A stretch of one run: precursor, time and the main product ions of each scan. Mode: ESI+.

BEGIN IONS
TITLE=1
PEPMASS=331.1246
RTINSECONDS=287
331.1249 39
215.0290 4
197.0197 5
165.1423 3
151.1172 3
150.0680 15
149.0644 100
147.1194 4
141.0961 4
123.0853 5
120.0698 3
106.0415 4
105.0367 33
102.0590 4
97.0695 4
95.0887 6
91.0568 3
81.0720 3
END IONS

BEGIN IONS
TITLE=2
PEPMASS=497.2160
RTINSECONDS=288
497.2133 7
438.1934 2
437.1914 7
377.1670 6
317.1468 2
262.1192 10
261.1172 71
260.1047 13
259.1016 100
175.1171 4
117.0725 2
END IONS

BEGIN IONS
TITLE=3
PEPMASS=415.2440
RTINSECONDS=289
415.2437 27
261.1159 23
227.1347 34
215.0288 7
190.1212 7
189.1178 51
175.1159 8
171.1069 37
153.0958 10
149.0634 16
135.0847 11
126.1023 7
125.1004 100
107.0892 30
105.0382 10
97.1046 71
83.0883 24
81.0724 7
END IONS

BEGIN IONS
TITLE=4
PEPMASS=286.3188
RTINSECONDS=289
286.3190 100
245.0742 1
227.0644 1
215.0303 1
174.1909 9
172.1777 1
159.1985 1
158.1948 16
157.1816 1
156.1802 6
147.1220 1
109.1057 1
105.0362 2
69.0731 1
END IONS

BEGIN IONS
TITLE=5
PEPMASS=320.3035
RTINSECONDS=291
320.3035 43
318.2874 80
258.1587 7
229.2426 8
228.2395 34
227.2232 16
226.2222 80
215.0285 13
212.1514 4
197.0163 10
179.0056 6
170.0725 4
149.0648 4
133.1053 4
105.0365 6
95.0888 5
92.0591 10
91.0573 100
END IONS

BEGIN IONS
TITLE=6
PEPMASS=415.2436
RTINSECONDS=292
415.2448 32
261.1161 9
228.1340 7
227.1340 55
189.1168 40
171.1065 34
153.0959 8
143.1098 6
135.0840 10
133.1057 5
131.0890 5
126.1029 10
125.0998 100
107.0885 23
97.1041 57
93.0721 5
83.0887 21
81.0725 9
END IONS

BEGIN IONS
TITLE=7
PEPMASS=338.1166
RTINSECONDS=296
338.1177 100
336.1973 18
318.2447 22
285.1036 19
273.1095 18
215.0332 33
197.0175 27
183.1178 16
175.1164 16
151.1174 18
133.1054 25
121.1031 20
109.1058 25
107.0883 26
105.0742 16
105.0357 44
95.0891 19
85.0299 17
END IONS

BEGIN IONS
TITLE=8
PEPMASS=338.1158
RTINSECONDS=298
338.1167 85
336.2601 65
336.1959 29
318.2551 49
267.0630 30
215.0285 73
209.1225 37
197.0210 54
169.0007 32
161.1360 45
150.1345 43
149.0634 65
144.1040 37
105.0751 29
105.0383 66
95.0877 44
93.0744 31
85.0313 100
END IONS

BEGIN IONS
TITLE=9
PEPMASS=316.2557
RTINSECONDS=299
316.2552 24
257.1797 11
226.2216 8
155.1473 7
150.0666 7
149.0632 62
144.1052 13
105.0366 22
95.0875 2
91.0574 8
86.0340 5
85.0311 100
END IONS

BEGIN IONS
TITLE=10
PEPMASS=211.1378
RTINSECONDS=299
150.0674 3
149.0635 44
106.0407 4
105.0725 2
105.0365 100
95.0520 12
93.0721 2
83.0531 2
81.0733 3
77.0412 7
END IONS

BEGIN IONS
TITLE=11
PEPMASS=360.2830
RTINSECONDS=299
360.2818 71
295.0907 5
283.1950 6
179.0721 10
163.0793 89
153.0951 7
149.0618 10
145.0518 17
144.1060 19
129.0806 6
125.1000 5
109.1046 5
107.0870 7
105.0739 7
105.0366 59
95.0878 9
86.0356 6
85.0311 100
END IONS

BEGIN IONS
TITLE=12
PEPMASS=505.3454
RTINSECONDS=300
505.3440 100
503.3121 9
503.2320 4
339.2764 3
287.1022 3
267.1632 11
265.1506 5
261.1189 9
245.1436 5
233.0838 8
227.1321 8
215.0273 4
197.0197 4
159.1230 3
135.0833 4
133.0646 4
125.0602 3
119.0876 3
END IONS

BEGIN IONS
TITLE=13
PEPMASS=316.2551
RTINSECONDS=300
316.2565 9
257.1781 5
226.2222 7
163.0807 2
150.0661 12
149.0631 100
144.1052 6
106.0404 2
105.0362 44
95.0880 3
95.0523 2
91.0568 5
85.0308 47
END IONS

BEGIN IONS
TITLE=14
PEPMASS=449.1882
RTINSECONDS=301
449.1877 100
447.2824 7
447.2449 7
429.3147 3
351.2175 2
333.1062 6
227.1322 3
163.0807 3
155.1081 2
149.0624 2
147.1221 2
145.1043 2
139.1156 2
133.1031 2
125.0980 2
123.0850 3
121.0675 3
105.0366 3
END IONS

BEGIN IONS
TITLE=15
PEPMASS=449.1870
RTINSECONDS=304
449.1867 100
447.2811 2
447.2409 3
429.3100 6
429.2643 2
334.1065 5
333.1009 25
259.1577 3
245.1425 4
241.1440 2
233.0828 3
227.1305 2
203.1319 3
189.1147 3
171.1050 2
149.0638 1
139.1141 4
125.0990 3
END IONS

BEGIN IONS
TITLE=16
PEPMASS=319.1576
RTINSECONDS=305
319.1577 100
229.2428 5
228.2363 22
226.2201 19
215.0254 6
197.1169 17
197.0150 4
151.0677 4
150.0668 9
137.0969 3
133.1034 4
113.0979 4
109.0663 4
107.0888 4
105.0361 8
95.0862 3
92.0602 4
91.0564 27
END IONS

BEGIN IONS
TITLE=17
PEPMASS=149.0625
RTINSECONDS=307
149.0638 19
106.0408 10
105.0393 100
96.0538 3
95.0510 31
78.0461 3
77.0411 30
END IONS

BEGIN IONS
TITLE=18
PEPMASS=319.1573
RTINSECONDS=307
319.1561 100
317.2279 6
228.2356 9
227.2247 14
226.2211 82
215.0269 11
197.1168 15
197.0167 8
150.0658 14
149.0615 24
121.1030 6
105.0355 15
92.0594 10
91.0565 71
83.0893 7
END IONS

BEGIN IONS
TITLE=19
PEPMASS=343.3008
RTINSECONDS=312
241.2397 16
240.2357 100
215.0263 3
183.1791 5
163.0774 15
105.0354 20
95.0876 4
85.0309 2
END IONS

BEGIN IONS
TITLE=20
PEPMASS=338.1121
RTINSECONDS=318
338.1112 75
335.2184 22
320.2858 34
319.2820 100
293.2140 21
285.0687 22
215.0252 35
209.0832 22
165.0910 26
159.1198 31
149.0957 19
149.0598 21
144.1032 52
137.0973 19
105.0354 34
95.0874 37
93.0705 23
85.0312 59
END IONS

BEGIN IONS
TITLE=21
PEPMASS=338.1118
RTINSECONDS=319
338.1111 41
319.2798 50
283.1911 11
215.0234 25
209.0832 11
197.0150 15
165.0930 9
163.1484 17
149.0600 16
145.1012 9
144.1046 18
133.1046 11
125.0952 10
109.0689 10
107.0877 13
105.0349 23
95.0481 13
85.0304 100
END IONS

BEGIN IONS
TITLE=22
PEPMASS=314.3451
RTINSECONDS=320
314.3450 100
203.2224 1
202.2189 8
200.2025 1
185.2110 1
184.2077 4
159.1948 1
158.1923 12
156.1770 1
150.0645 2
149.0613 17
105.0350 7
83.0871 1
END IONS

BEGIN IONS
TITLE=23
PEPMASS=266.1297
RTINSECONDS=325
237.0665 94
219.0566 100
208.9983 27
201.0453 39
190.9893 25
183.0323 15
167.0618 32
165.0083 14
162.9934 24
149.0502 28
146.9977 17
144.9814 27
140.0065 19
131.0391 16
128.9868 24
126.9712 24
114.0085 25
110.9769 16
END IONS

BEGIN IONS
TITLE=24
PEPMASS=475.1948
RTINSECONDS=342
473.2487 3
415.1847 6
361.1255 6
355.1679 8
261.1090 6
257.0992 9
233.0775 3
193.0869 4
164.0780 4
163.0751 29
161.0351 6
150.0624 11
149.0594 100
149.0228 14
145.0987 4
120.0800 12
116.0705 7
105.0339 30
END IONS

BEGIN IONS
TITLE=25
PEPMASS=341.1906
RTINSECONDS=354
341.1901 72
285.1273 12
269.1292 5
247.0789 5
215.0197 6
165.1267 5
164.0773 6
163.0751 85
161.0956 4
161.0604 4
149.0555 5
147.1153 5
133.0988 5
131.0805 5
106.0351 7
105.0326 100
97.0647 4
91.0535 4
END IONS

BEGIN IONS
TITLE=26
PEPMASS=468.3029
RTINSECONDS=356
465.2363 7
448.3385 6
285.2437 10
261.1078 40
235.0935 6
233.0766 12
185.0766 10
184.0714 100
163.0736 18
144.0988 6
133.1036 7
125.0017 7
123.1165 7
109.1015 14
105.0329 11
104.1051 23
95.0854 8
85.0281 11
END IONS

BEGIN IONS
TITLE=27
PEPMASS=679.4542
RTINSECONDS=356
679.4536 100
677.3814 5
677.3185 1
501.3490 6
381.1243 1
368.2113 2
367.2055 14
367.1448 2
366.1376 7
365.2259 3
365.1917 1
365.1330 35
364.1194 1
363.1177 5
338.1030 4
337.1013 16
335.2167 5
163.0732 1
END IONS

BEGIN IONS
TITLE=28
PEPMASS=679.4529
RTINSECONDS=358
679.4547 76
677.4372 4
501.3495 2
368.2114 3
367.2048 10
367.1413 5
366.2307 3
366.1360 23
365.2240 8
365.1914 9
365.1327 100
363.1177 10
338.1042 12
337.1016 59
149.0578 2
END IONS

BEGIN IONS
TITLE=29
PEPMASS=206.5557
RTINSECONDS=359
197.0099 86
194.1278 4
179.1059 4
179.0005 35
168.9917 7
160.9877 24
150.9820 16
117.0024 6
106.0381 6
105.0341 100
95.0488 25
77.0388 10
END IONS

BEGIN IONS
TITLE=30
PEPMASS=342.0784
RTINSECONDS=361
283.0232 22
265.0091 5
238.9977 18
230.9927 5
212.9824 17
202.2143 5
195.0074 12
194.9711 5
186.2198 7
176.9978 4
168.9925 9
163.0740 8
150.9832 19
150.0605 5
149.0582 63
106.0365 6
105.0328 100
95.0484 7
END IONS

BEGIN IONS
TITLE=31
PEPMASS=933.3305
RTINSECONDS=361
638.2319 3
637.2277 10
622.2214 2
621.2206 11
620.2213 35
619.2181 100
469.0425 8
END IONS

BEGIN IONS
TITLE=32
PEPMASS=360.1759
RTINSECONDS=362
150.0618 10
149.0580 100
106.0367 2
105.0324 28
END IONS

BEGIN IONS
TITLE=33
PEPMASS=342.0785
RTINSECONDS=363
283.0232 22
265.0094 5
238.9972 17
230.9903 7
212.9821 19
202.2141 8
195.0079 10
194.9714 5
186.2197 11
176.9986 5
168.9935 9
163.0738 7
150.9822 18
150.0617 5
149.0581 64
106.0360 8
105.0327 100
95.0481 5
END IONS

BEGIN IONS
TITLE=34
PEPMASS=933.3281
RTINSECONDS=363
638.2289 3
637.2267 10
622.2202 2
621.2189 11
620.2206 34
619.2170 100
469.0416 9
END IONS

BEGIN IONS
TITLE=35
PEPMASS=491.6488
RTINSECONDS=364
476.1021 8
475.0996 30
389.0853 9
372.0770 2
371.0747 13
345.0592 3
335.0946 12
334.0918 100
285.0604 9
273.0736 3
267.0501 7
215.0199 12
197.0093 7
178.9991 4
150.0612 7
149.0578 64
106.0354 3
105.0324 42
END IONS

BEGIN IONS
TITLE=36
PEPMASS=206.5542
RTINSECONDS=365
202.0049 3
197.0092 68
178.9986 41
168.9924 7
165.9929 3
160.9896 15
150.9836 11
116.9993 7
106.0360 11
105.0326 100
95.0484 23
77.0389 14
56.9646 4
END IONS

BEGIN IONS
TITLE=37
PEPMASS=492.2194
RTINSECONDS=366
476.1024 8
475.0992 30
389.0847 10
372.0779 3
371.0748 13
345.0595 4
335.0941 12
334.0915 100
285.0603 9
267.0496 7
215.0195 12
197.0092 7
184.0702 8
178.9991 4
150.0609 6
149.0576 69
106.0358 3
105.0323 46
END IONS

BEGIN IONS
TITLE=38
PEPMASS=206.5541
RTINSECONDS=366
202.0122 5
199.0401 4
198.0121 8
197.0096 92
178.9975 46
168.9905 7
160.9877 25
150.9814 17
116.9977 7
106.0374 5
105.0334 100
95.0476 37
77.0382 11
END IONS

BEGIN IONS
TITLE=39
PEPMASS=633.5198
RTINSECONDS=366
337.1003 6
334.0909 2
315.1181 3
300.2569 3
299.2541 13
282.2444 3
281.2433 15
279.2279 3
263.2330 10
245.2224 8
179.1399 3
155.1406 3
151.1103 3
150.0609 10
149.0575 100
111.1147 2
109.0998 3
105.0324 3
END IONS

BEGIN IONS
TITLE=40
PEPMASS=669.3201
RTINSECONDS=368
669.3223 17
667.3044 6
392.2332 7
391.2304 32
389.2154 6
375.2216 4
374.2238 18
373.2207 100
372.2089 5
371.2043 23
359.2150 3
355.2109 16
353.1931 9
353.0718 10
338.1009 5
337.1005 13
261.0974 5
149.0578 7
END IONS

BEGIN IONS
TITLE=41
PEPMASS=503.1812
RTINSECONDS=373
285.0577 2
282.0773 10
193.0817 5
163.0729 2
150.0605 13
149.0568 100
105.0319 18
99.0417 3
END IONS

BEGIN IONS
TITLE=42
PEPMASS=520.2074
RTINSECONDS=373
517.3021 2
337.1197 3
333.0854 3
193.0834 8
185.0738 3
184.0699 45
163.0720 2
150.0599 12
149.0566 100
105.0317 11
99.0422 5
END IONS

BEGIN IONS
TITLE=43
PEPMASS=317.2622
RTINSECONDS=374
150.0602 11
149.0568 100
106.0353 3
105.0317 39
END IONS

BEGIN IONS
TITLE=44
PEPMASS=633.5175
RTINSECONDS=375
337.0968 22
300.2562 9
299.2523 52
297.2375 9
282.2440 10
281.2423 46
279.2272 16
263.2315 27
253.2459 11
245.2232 15
189.1092 11
155.1398 11
150.0601 7
149.0566 100
141.1241 11
137.1303 7
97.1009 8
95.0848 9
END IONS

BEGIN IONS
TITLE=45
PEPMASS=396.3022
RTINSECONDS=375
396.3023 100
379.3052 12
373.2195 11
285.0585 18
277.1033 8
235.1973 7
215.0161 20
197.0079 20
178.9970 7
161.1296 7
149.0572 36
144.1000 22
121.0980 7
109.0973 11
107.0832 14
105.0311 14
95.0835 13
85.0270 92
END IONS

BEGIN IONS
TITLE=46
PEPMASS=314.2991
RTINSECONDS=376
150.0604 11
149.0568 100
106.0352 3
105.0317 36
END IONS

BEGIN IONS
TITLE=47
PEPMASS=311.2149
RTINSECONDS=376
294.2113 3
293.2055 19
215.0206 3
197.0080 3
165.1245 3
149.0569 100
140.9915 4
122.9823 4
107.0843 2
105.0315 49
END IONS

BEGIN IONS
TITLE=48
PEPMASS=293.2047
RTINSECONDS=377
293.2049 100
285.0601 16
267.0473 12
249.0599 23
247.0777 14
233.0652 12
231.0508 8
215.0547 12
215.0174 71
197.0075 43
192.9986 29
178.9968 38
174.9883 22
156.9768 8
151.1084 47
149.0928 8
105.0322 38
95.0484 17
END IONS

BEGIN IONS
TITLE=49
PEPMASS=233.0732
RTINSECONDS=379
215.0168 7
197.0078 4
192.9979 11
174.9888 12
167.0576 5
165.0031 6
156.9759 4
128.9829 6
119.0007 4
110.9726 5
102.0241 4
101.0216 100
73.0278 21
END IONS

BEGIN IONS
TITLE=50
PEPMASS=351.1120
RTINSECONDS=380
351.1111 100
349.2079 5
285.0589 5
231.0497 4
215.0173 10
197.0097 5
151.1089 6
149.0575 8
109.0984 4
107.0846 8
105.0722 6
105.0322 23
81.0338 5
END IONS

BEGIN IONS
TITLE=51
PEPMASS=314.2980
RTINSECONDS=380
150.0598 10
149.0565 100
106.0349 3
105.0315 37
END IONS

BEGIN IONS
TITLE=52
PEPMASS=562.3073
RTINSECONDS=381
562.3086 100
560.3730 5
559.3710 11
472.3334 8
352.1173 6
351.1131 31
337.1000 13
274.1032 10
243.1396 6
149.0565 4
145.0995 9
144.0981 12
133.0982 5
130.0840 5
119.0845 5
107.0842 5
93.0669 5
85.0265 8
END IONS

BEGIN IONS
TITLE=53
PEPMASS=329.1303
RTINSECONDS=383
164.0759 6
163.0721 66
156.1346 2
150.0599 6
149.0561 100
120.0506 4
119.0463 45
105.0316 31
91.0526 2
END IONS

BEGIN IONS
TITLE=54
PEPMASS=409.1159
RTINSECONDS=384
409.1154 100
407.2320 9
407.1329 6
327.1567 6
149.0568 13
133.0966 6
119.0823 5
107.0849 7
85.0254 6
END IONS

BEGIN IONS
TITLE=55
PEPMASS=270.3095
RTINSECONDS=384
270.3091 100
215.0153 4
159.1901 4
158.1866 30
158.1597 3
156.1715 6
121.0981 3
109.0991 3
END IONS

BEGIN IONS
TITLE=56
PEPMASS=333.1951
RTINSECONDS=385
333.1936 4
331.1860 2
215.0186 3
197.0053 3
150.0592 11
149.0562 100
106.0305 2
105.0312 33
END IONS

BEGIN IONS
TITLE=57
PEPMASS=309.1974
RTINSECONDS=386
263.1963 4
215.0167 5
194.1203 9
193.1174 100
179.1033 14
177.1228 5
166.0891 5
165.0871 42
149.0557 13
135.0770 4
123.0407 9
107.0840 7
105.0687 5
105.0306 6
95.0817 6
93.0693 6
81.0693 5
79.0542 4
END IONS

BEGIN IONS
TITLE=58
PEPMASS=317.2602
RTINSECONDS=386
150.0593 11
149.0561 100
106.0351 3
105.0312 40
END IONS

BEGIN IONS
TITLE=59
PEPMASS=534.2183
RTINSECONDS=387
351.1341 3
193.0807 10
150.0590 10
149.0559 100
113.0570 3
105.0313 9
END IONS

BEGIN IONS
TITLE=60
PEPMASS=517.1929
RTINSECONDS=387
193.0812 6
150.0590 12
149.0558 100
113.0571 3
105.0313 12
END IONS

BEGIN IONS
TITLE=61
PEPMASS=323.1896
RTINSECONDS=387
211.0669 4
155.0064 15
137.9999 4
136.9963 100
109.0026 10
END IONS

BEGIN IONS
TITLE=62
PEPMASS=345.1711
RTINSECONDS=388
345.1718 100
341.0965 2
290.1118 3
289.1101 46
285.0320 1
233.0505 16
228.9678 1
215.0389 6
197.0074 2
189.0401 1
164.0774 3
163.0708 27
149.0551 4
106.0340 3
105.0308 33
91.0520 1
77.0384 1
END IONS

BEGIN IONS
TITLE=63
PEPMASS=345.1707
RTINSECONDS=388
345.1702 100
290.1121 7
289.1089 58
233.0494 19
215.0386 12
210.9622 3
164.0752 9
163.0720 73
149.0547 6
109.0975 2
106.0334 5
105.0307 78
83.0827 3
END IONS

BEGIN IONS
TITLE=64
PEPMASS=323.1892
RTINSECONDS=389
211.0666 3
155.0059 13
138.0004 3
136.9961 100
109.0021 10
END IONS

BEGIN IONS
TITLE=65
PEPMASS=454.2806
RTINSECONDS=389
452.2214 4
451.2156 7
315.2713 3
314.2690 21
313.2652 100
283.2762 3
282.2709 20
239.2314 3
216.0580 2
198.0476 2
155.0062 6
109.0971 2
105.0307 3
98.9822 3
95.0827 2
85.1024 2
END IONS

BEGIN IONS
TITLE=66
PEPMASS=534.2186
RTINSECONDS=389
351.1316 3
261.1048 2
193.0796 7
150.0590 11
149.0557 100
113.0569 2
105.0312 8
END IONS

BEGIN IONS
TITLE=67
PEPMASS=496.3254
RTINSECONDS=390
496.3249 18
478.3151 4
313.2643 5
258.1024 3
185.0717 6
184.0680 100
124.9961 7
104.1043 23
86.0944 5
END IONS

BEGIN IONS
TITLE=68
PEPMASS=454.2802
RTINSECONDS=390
452.2150 3
451.2135 9
405.1512 3
315.2705 3
314.2679 20
313.2645 100
283.2722 4
282.2725 13
216.0533 4
173.0145 4
163.0731 4
155.0077 5
149.0560 4
119.0839 3
109.0981 3
105.0291 4
95.0828 5
83.0817 4
END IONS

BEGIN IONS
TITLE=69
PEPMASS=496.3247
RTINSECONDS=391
496.3246 16
478.3149 4
313.2643 5
258.1028 3
185.0708 6
184.0678 100
124.9961 7
104.1042 24
86.0947 5
END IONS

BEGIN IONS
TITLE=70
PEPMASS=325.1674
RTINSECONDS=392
215.0168 3
213.0461 7
156.9852 100
155.0061 3
149.0565 4
138.9749 61
136.9967 22
116.9917 4
110.9811 22
105.0308 2
98.9815 37
END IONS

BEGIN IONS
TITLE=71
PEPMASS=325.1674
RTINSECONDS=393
215.0168 18
213.0466 9
197.0031 10
178.9956 6
174.9922 3
163.0687 6
160.9861 3
156.9853 100
155.0042 7
138.9753 72
138.0017 3
136.9958 44
128.9887 3
110.9801 18
109.0030 4
105.0319 8
98.9818 55
81.0677 4
END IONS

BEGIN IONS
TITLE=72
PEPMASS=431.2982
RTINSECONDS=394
413.2875 9
395.2814 8
326.2602 18
298.2672 10
280.2542 33
252.2346 8
251.2300 21
233.2204 14
163.0674 43
149.0549 7
146.0592 9
145.0564 100
135.1142 9
116.0300 19
109.0962 10
106.0471 55
105.0309 23
95.0845 9
END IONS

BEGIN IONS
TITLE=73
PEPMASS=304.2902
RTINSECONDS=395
304.2903 76
213.2338 13
212.2306 100
92.0551 7
91.0519 96
END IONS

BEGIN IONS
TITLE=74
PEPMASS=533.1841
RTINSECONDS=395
522.1339 3
521.1323 12
507.1141 2
505.1274 6
504.1252 30
503.1216 100
399.0977 9
364.1139 2
363.1189 11
362.1163 81
359.0681 4
215.0159 9
197.0066 5
178.9966 4
164.0738 8
163.0703 66
106.0341 6
105.0305 77
END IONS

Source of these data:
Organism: Homo sapiens
Instrument: maXis
Preparation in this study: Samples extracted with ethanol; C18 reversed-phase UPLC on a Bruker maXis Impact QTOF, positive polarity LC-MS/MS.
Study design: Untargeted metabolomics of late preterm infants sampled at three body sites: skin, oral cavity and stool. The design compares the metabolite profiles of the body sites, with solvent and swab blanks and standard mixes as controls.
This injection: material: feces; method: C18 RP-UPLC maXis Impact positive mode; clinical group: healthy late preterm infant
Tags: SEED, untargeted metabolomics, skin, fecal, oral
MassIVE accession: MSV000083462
